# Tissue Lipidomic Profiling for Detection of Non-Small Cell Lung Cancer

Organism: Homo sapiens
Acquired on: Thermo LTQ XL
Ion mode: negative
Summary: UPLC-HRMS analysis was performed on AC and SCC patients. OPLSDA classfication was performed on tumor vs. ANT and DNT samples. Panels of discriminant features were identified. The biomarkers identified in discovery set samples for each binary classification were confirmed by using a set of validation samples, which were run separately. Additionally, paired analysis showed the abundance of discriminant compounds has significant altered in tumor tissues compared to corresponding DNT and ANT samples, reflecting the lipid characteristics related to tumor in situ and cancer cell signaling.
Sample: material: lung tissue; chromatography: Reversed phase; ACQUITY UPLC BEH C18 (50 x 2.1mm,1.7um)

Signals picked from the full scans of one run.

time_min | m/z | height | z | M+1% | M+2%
3.95 | 858.5487 | 4.8e5 | 1 | 55 | -
3.95 | 139.0054 | 1.2e5 | - | - | -
3.95 | 865.5911 | 9.0e4 | - | - | -
3.95 | 145.0491 | 6.3e4 | - | - | -
3.95 | 133.0391 | 5.6e4 | - | - | -
3.95 | 930.5680 | 4.8e4 | - | - | -
3.95 | 232.9306 | 4.3e4 | - | - | -
3.95 | 144.0651 | 4.1e4 | - | - | -
3.95 | 186.1122 | 3.9e4 | - | - | -
3.95 | 895.5509 | 3.8e4 | - | - | -
3.95 | 679.5644 | 3.4e4 | - | - | -
3.95 | 112.9976 | 3.3e4 | - | - | -
3.97 | 145.9980 | 5.1e5 | - | - | -
3.97 | 178.8575 | 5.9e4 | - | - | -
3.97 | 698.4749 | 5.8e4 | - | - | -
3.97 | 201.9881 | 4.4e4 | - | - | -
3.97 | 192.3768 | 4.3e4 | - | - | -
3.97 | 194.0095 | 4.1e4 | - | - | -
3.98 | 808.5479 | 2.5e5 | - | - | -
3.98 | 574.4498 | 7.3e4 | - | - | -
3.98 | 135.0184 | 6.1e4 | - | - | -
3.98 | 665.4384 | 4.8e4 | - | - | -
3.98 | 209.8486 | 4.6e4 | - | - | -
3.98 | 231.0149 | 4.6e4 | - | - | -
3.98 | 213.9882 | 4.5e4 | - | - | -
3.98 | 947.3821 | 4.5e4 | - | - | -
3.98 | 678.4703 | 4.1e4 | - | - | -
3.98 | 855.5547 | 3.9e4 | - | - | -
3.98 | 945.3809 | 3.8e4 | - | - | -
3.98 | 148.0501 | 3.7e4 | - | - | -
3.98 | 109.9979 | 3.5e4 | - | - | -
3.98 | 283.1906 | 3.0e4 | - | - | -
3.98 | 207.0498 | 2.7e4 | - | - | -
4.00 | 134.8931 | 1.9e5 | - | - | -
4.00 | 854.5543 | 1.0e5 | 1 | 27 | -
4.00 | 180.8582 | 1.0e5 | - | - | -
4.00 | 722.4751 | 6.2e4 | - | - | -
4.00 | 822.5654 | 5.5e4 | - | - | -
4.00 | 780.5550 | 4.8e4 | - | - | -
4.00 | 122.0060 | 3.9e4 | - | - | -
4.00 | 117.0541 | 3.5e4 | - | - | -
4.00 | 140.0103 | 3.3e4 | - | - | -
4.00 | 126.0010 | 2.9e4 | - | - | -
4.02 | 868.5694 | 4.8e5 | 1 | 54 | -
4.02 | 453.3939 | 6.8e4 | - | - | -
4.02 | 744.1382 | 5.3e4 | - | - | -
4.02 | 742.5345 | 5.2e4 | - | - | -
4.02 | 804.5745 | 4.8e4 | 1 | 69 | -
4.02 | 776.4915 | 4.5e4 | - | - | -
4.02 | 872.5437 | 4.4e4 | - | - | -
4.02 | 869.6371 | 4.4e4 | - | - | -
4.02 | 805.4857 | 4.3e4 | - | - | -
4.02 | 157.0855 | 3.6e4 | - | - | -
4.02 | 740.4852 | 2.6e4 | - | - | -
4.02 | 116.9191 | 2.5e4 | - | - | -
4.04 | 870.5848 | 5.0e5 | 1 | 47 | 22
4.04 | 763.5595 | 2.7e5 | 1 | 52 | -
4.04 | 775.5313 | 2.3e5 | - | - | -
4.04 | 652.4548 | 2.1e5 | 1 | 39 | -
4.04 | 693.5451 | 1.5e5 | - | - | -
4.04 | 624.4593 | 6.5e4 | - | - | -
4.04 | 743.1382 | 5.3e4 | - | - | -
4.04 | 896.6009 | 5.1e4 | - | - | -
4.04 | 903.5503 | 4.7e4 | - | - | -
4.04 | 204.9991 | 4.3e4 | - | - | -
4.04 | 769.4078 | 4.0e4 | - | - | -
4.04 | 149.9818 | 3.9e4 | - | - | -
4.04 | 154.0130 | 3.7e4 | - | - | -
4.04 | 667.0614 | 3.6e4 | - | - | -
4.04 | 208.8476 | 2.9e4 | - | - | -
4.06 | 133.9980 | 5.6e5 | - | - | -
4.06 | 869.5321 | 4.4e5 | 1 | 52 | -
4.06 | 840.5386 | 2.4e5 | 1 | 55 | -
4.06 | 830.4923 | 9.8e4 | - | - | -
4.06 | 130.0395 | 6.8e4 | - | - | -
4.06 | 731.5330 | 5.6e4 | - | - | -
4.06 | 184.0138 | 4.7e4 | - | - | -
4.06 | 180.0036 | 4.7e4 | - | - | -
4.06 | 209.0093 | 4.5e4 | - | - | -
4.06 | 206.8495 | 4.0e4 | - | - | -
4.06 | 931.5289 | 3.8e4 | - | - | -
4.06 | 167.0084 | 3.7e4 | - | - | -
4.06 | 171.0299 | 3.4e4 | - | - | -
4.06 | 313.2376 | 3.2e4 | - | - | -
4.06 | 159.0014 | 2.7e4 | - | - | -
4.08 | 174.8596 | 6.3e4 | - | - | -
4.08 | 180.0299 | 5.3e4 | - | - | -
4.08 | 737.5208 | 5.3e4 | - | - | -
4.08 | 742.4724 | 4.5e4 | - | - | -
4.08 | 147.0184 | 3.4e4 | - | - | -
4.08 | 123.0184 | 3.4e4 | - | - | -
4.08 | 150.0011 | 3.2e4 | - | - | -
4.08 | 120.0187 | 3.1e4 | - | - | -
4.08 | 124.0024 | 3.1e4 | - | - | -
4.08 | 158.9770 | 2.7e4 | - | - | -
4.10 | 774.5277 | 4.8e5 | - | - | -
4.10 | 758.5325 | 2.5e5 | 1 | 47 | -
4.10 | 804.5372 | 1.0e5 | - | - | -
4.10 | 618.4763 | 9.1e4 | - | - | -
4.10 | 691.4545 | 7.9e4 | - | - | -
